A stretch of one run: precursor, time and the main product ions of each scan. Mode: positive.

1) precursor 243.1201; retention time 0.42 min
Abundant [>50%]	243.118
Low abundance [<15%]	52.015; 71.026; 76.879; 84.045; 84.081; 98.060; 100.076; 128.070; 197.060; 226.070

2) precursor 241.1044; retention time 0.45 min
Abundant [>50%]	241.102
Low abundance [<15%]	66.043; 107.048; 128.070; 152.034; 152.070; 182.039; 196.061; 222.113

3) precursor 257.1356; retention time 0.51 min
Abundant [>50%]	257.136
Less abundant [15-50%]	140.068
Low abundance [<15%]	230.892; 239.089

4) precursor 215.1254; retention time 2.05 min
Abundant [>50%]	157.026; 215.125
Less abundant [15-50%]	84.960; 176.938
Low abundance [<15%]	158.926; 194.949; 204.933

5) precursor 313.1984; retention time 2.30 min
Abundant [>50%]	313.199
Less abundant [15-50%]	123.044
Low abundance [<15%]	60.042; 80.943; 88.897; 286.684

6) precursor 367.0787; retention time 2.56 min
Abundant [>50%]	176.973; 222.926; 367.081
Less abundant [15-50%]	226.067

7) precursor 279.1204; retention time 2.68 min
Abundant [>50%]	263.070
Less abundant [15-50%]	239.059; 253.086; 257.069; 264.073
Low abundance [<15%]	83.049; 129.839; 263.127

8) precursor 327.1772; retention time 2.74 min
Abundant [>50%]	263.070; 281.081; 327.177
Less abundant [15-50%]	137.022; 253.087; 309.074
Low abundance [<15%]	193.084; 282.084

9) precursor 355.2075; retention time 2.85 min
Abundant [>50%]	355.209
Low abundance [<15%]	75.011; 82.065; 84.081; 338.234

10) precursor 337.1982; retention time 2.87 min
Abundant [>50%]	337.198
Low abundance [<15%]	81.890; 267.078; 319.152

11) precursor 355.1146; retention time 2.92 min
Abundant [>50%]	355.117
Less abundant [15-50%]	108.118; 180.066; 198.075; 232.204; 272.339; 291.203; 345.361

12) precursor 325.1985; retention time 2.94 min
Abundant [>50%]	325.199
Low abundance [<15%]	109.046; 165.162; 307.152

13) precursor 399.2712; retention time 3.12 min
Abundant [>50%]	399.274
Low abundance [<15%]	98.001; 126.834; 192.812; 217.872; 270.731

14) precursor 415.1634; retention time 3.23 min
Abundant [>50%]	245.069; 263.080
Less abundant [15-50%]	227.059; 415.161
Low abundance [<15%]	60.073; 165.127; 168.992; 172.994; 185.150; 195.014; 209.078; 211.008; 246.073; 255.160; 401.478

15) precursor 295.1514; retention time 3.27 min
Abundant [>50%]	249.091
Less abundant [15-50%]	231.080; 295.151
Low abundance [<15%]	107.049; 189.054; 193.100; 197.058; 221.096; 225.090; 232.085; 237.110; 250.093; 253.086; 267.102; 277.086

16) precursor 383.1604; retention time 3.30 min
Abundant [>50%]	58.066; 159.068; 340.118
Less abundant [15-50%]	187.086; 202.110; 383.159
Low abundance [<15%]	128.846; 257.049

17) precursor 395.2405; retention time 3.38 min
Abundant [>50%]	395.243
Low abundance [<15%]	179.106; 333.202; 339.059; 375.082; 377.192; 377.233

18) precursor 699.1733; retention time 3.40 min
Abundant [>50%]	369.064; 387.075
Less abundant [15-50%]	325.076; 343.085
Low abundance [<15%]	249.044; 361.173; 370.068; 388.079; 664.976

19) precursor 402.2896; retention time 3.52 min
Abundant [>50%]	402.292
Less abundant [15-50%]	111.044
Low abundance [<15%]	164.005; 243.045

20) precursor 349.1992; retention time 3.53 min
Abundant [>50%]	349.197
Low abundance [<15%]	77.044; 168.072; 185.014; 296.100; 331.188

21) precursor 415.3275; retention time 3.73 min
Abundant [>50%]	415.327
Low abundance [<15%]	72.081; 114.103; 115.087; 123.042; 193.084; 292.227

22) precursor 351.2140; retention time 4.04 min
Abundant [>50%]	351.215
Low abundance [<15%]	58.088; 64.021; 65.036; 111.967; 293.135; 347.029

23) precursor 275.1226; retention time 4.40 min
Abundant [>50%]	275.123
Low abundance [<15%]	91.054; 95.085; 105.070; 109.101; 119.085; 146.006; 147.117; 150.091; 265.139

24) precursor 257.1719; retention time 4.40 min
Abundant [>50%]	257.172
Less abundant [15-50%]	140.068
Low abundance [<15%]	142.123; 238.228

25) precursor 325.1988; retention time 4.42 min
Abundant [>50%]	325.198
Low abundance [<15%]	69.070; 81.006; 81.070; 95.085; 106.896; 107.086; 109.102; 123.041; 237.109; 300.973; 307.242

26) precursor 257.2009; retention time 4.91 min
Abundant [>50%]	257.201
Less abundant [15-50%]	140.068
Low abundance [<15%]	134.096; 213.139

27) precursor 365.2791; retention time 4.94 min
Abundant [>50%]	126.052; 262.214; 307.271
Less abundant [15-50%]	240.231; 270.847; 324.944; 337.269
Low abundance [<15%]	52.921; 53.030

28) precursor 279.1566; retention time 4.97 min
Abundant [>50%]	137.060; 279.157
Less abundant [15-50%]	67.062; 80.948; 81.070; 88.885; 111.918; 121.027; 128.145; 138.063; 149.023; 176.116; 261.054

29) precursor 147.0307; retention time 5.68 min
Abundant [>50%]	124.015
Low abundance [<15%]	97.008; 119.085; 122.019; 123.964; 142.026; 147.031

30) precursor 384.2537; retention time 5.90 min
Abundant [>50%]	320.255; 384.254
Less abundant [15-50%]	123.041
Low abundance [<15%]	65.041; 124.037; 137.057; 152.068; 219.930; 237.109; 321.258

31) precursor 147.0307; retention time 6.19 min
Abundant [>50%]	124.015
Less abundant [15-50%]	123.964
Low abundance [<15%]	64.928; 97.007; 105.954; 119.086; 122.019; 142.025; 147.031

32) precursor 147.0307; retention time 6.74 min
Abundant [>50%]	124.015
Less abundant [15-50%]	123.964
Low abundance [<15%]	64.928; 97.007; 105.070; 105.954; 119.085; 122.019; 142.025; 147.031

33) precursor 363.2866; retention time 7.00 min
Abundant [>50%]	363.287
Low abundance [<15%]	90.977

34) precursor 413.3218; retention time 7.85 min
Abundant [>50%]	413.323
Low abundance [<15%]	123.042; 137.057; 206.260; 223.093; 359.160

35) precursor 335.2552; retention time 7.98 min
Abundant [>50%]	335.256
Low abundance [<15%]	59.972; 89.982; 263.927; 273.219; 277.142

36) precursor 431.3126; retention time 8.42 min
Abundant [>50%]	431.312
Less abundant [15-50%]	90.977; 158.964; 226.951
Low abundance [<15%]	62.072; 70.986; 77.965; 123.041; 147.824; 236.040

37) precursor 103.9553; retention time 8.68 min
Abundant [>50%]	62.929
Less abundant [15-50%]	58.066
Low abundance [<15%]	86.004; 95.050

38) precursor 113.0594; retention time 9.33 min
Abundant [>50%]	113.059
Less abundant [15-50%]	67.054; 69.045; 70.040; 71.049; 72.937; 74.015; 95.049
Low abundance [<15%]	54.043; 55.055; 70.066

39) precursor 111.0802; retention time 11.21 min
Abundant [>50%]	111.080
Less abundant [15-50%]	55.055; 83.060; 93.070
Low abundance [<15%]	58.087; 69.045; 70.065

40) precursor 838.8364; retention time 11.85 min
Abundant [>50%]	158.964; 226.951
Less abundant [15-50%]	90.977; 362.925
Low abundance [<15%]	105.091; 235.194; 265.777; 354.404; 371.838; 420.827; 430.912; 437.907; 441.384; 443.417; 529.265; 819.595

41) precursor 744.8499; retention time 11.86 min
Abundant [>50%]	200.952
Less abundant [15-50%]	64.978; 336.925
Low abundance [<15%]	58.089; 90.976; 226.846; 226.952; 488.133

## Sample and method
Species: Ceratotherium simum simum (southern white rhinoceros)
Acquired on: Q Exactive
Sex: male
Health: healthy
Extract: methanol-water (1:1)
Method: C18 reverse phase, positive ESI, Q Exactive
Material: feces
Title: SD Zoo - Rhino fecal samples 2019
Accession: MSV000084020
